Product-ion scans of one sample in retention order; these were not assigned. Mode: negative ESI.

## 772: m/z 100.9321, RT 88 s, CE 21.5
# large (> 50 %)
100.9321
# medium (15–50 %)
100.9245 99.9242
# small (≤ 15 %)
100.9658

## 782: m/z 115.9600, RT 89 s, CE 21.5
# large (> 50 %)
99.9242
# medium (15–50 %)
69.8201

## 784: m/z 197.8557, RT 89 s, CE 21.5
# large (> 50 %)
197.8557
# small (≤ 15 %)
94.9255 121.8851 62.0307

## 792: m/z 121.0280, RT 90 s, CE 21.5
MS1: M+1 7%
# large (> 50 %)
121.0280
# small (≤ 15 %)
50.9062 72.9872

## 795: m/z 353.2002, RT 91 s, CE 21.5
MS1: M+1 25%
# large (> 50 %)
353.2000
# medium (15–50 %)
70.9231
# small (≤ 15 %)
70.9186 205.2296 147.8427 70.9171

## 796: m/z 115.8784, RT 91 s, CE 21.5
# large (> 50 %)
99.9242

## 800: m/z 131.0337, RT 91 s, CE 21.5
# large (> 50 %)
113.9248 99.9242
# small (≤ 15 %)
87.0436 131.0338 98.9377 57.9972 90.9330 79.0579

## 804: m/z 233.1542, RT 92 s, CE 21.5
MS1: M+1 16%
# large (> 50 %)
233.1542
# small (≤ 15 %)
192.8373

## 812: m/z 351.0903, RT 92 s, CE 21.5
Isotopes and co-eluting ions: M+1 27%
# large (> 50 %)
131.9143
# medium (15–50 %)
99.9242
# small (≤ 15 %)
351.0894 240.2466 137.8305

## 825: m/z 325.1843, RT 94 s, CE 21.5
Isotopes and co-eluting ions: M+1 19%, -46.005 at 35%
# large (> 50 %)
325.1841
# small (≤ 15 %)
250.2127 66.9377

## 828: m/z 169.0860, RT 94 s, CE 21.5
# large (> 50 %)
125.0957
# medium (15–50 %)
169.0861
# small (≤ 15 %)
97.0152 71.0484 76.0755 115.1453

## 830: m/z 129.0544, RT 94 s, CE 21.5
# large (> 50 %)
99.9241 129.0544 85.0274
# medium (15–50 %)
82.9003

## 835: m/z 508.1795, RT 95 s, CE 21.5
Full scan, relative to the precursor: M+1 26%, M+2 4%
# large (> 50 %)
112.9841
# small (≤ 15 %)
68.9941

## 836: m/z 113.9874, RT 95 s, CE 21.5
# large (> 50 %)
69.9975 68.9941 97.9298 69.9339
# medium (15–50 %)
113.9875
# small (≤ 15 %)
90.1026 97.0088 53.9919

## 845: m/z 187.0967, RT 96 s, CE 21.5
# large (> 50 %)
187.0967
# medium (15–50 %)
125.0957 113.9248
# small (≤ 15 %)
99.9242 98.9376 97.9301 159.8927 143.8982 128.1249

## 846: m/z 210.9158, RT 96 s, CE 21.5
# large (> 50 %)
210.9156 116.9283
# medium (15–50 %)
70.8773
# small (≤ 15 %)
149.8856

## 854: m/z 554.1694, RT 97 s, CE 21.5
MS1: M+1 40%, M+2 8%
# large (> 50 %)
158.9742
# medium (15–50 %)
115.9192
# small (≤ 15 %)
100.9320

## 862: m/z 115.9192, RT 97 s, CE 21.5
# large (> 50 %)
115.9192
# small (≤ 15 %)
99.9242 70.9776 70.9736

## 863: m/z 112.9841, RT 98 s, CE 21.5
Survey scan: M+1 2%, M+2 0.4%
# large (> 50 %)
68.9942
# small (≤ 15 %)
112.9841

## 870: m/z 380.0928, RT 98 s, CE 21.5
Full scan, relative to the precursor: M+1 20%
# large (> 50 %)
335.0960 144.9219 116.9267 115.9191
# medium (15–50 %)
100.9318 359.3669

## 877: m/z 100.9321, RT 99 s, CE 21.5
# large (> 50 %)
100.9320
# medium (15–50 %)
99.9242 100.9245
# small (≤ 15 %)
100.9655 100.9018

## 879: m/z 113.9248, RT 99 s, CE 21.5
# large (> 50 %)
113.9248
# small (≤ 15 %)
68.9942 69.9975 97.9298 71.0645

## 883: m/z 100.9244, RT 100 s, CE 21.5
# large (> 50 %)
100.9245
# small (≤ 15 %)
69.7672 69.7628

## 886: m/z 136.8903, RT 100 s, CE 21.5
# large (> 50 %)
136.8904
# small (≤ 15 %)
93.0330 93.0442 50.9790 99.8971

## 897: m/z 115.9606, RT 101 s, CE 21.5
# large (> 50 %)
99.9242
# small (≤ 15 %)
70.1978 100.9243

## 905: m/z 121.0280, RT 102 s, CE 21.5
# large (> 50 %)
121.0280
# small (≤ 15 %)
70.9218 70.9250

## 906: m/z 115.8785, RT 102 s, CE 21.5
# large (> 50 %)
99.9242

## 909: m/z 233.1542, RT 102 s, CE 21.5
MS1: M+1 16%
# large (> 50 %)
233.1542
# small (≤ 15 %)
83.0486 196.7654 190.9165

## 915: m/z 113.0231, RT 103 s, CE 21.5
# large (> 50 %)
68.9942

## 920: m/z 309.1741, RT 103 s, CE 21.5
# large (> 50 %)
309.1742
# medium (15–50 %)
70.0652
# small (≤ 15 %)
70.0610 291.1960

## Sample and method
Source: Solanum lycopersicum
Instrument: Thermo Q Exactive Plus Orbitrap
Study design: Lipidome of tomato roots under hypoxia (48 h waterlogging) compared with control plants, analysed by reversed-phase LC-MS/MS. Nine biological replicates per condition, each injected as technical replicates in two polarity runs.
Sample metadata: strain: Moneymaker; treatment: hypoxia (48 h waterlogging); method: C30 reversed phase, negative mode; material: roots; extract: isopropanol/chloroform/methanol lipid extraction
Title: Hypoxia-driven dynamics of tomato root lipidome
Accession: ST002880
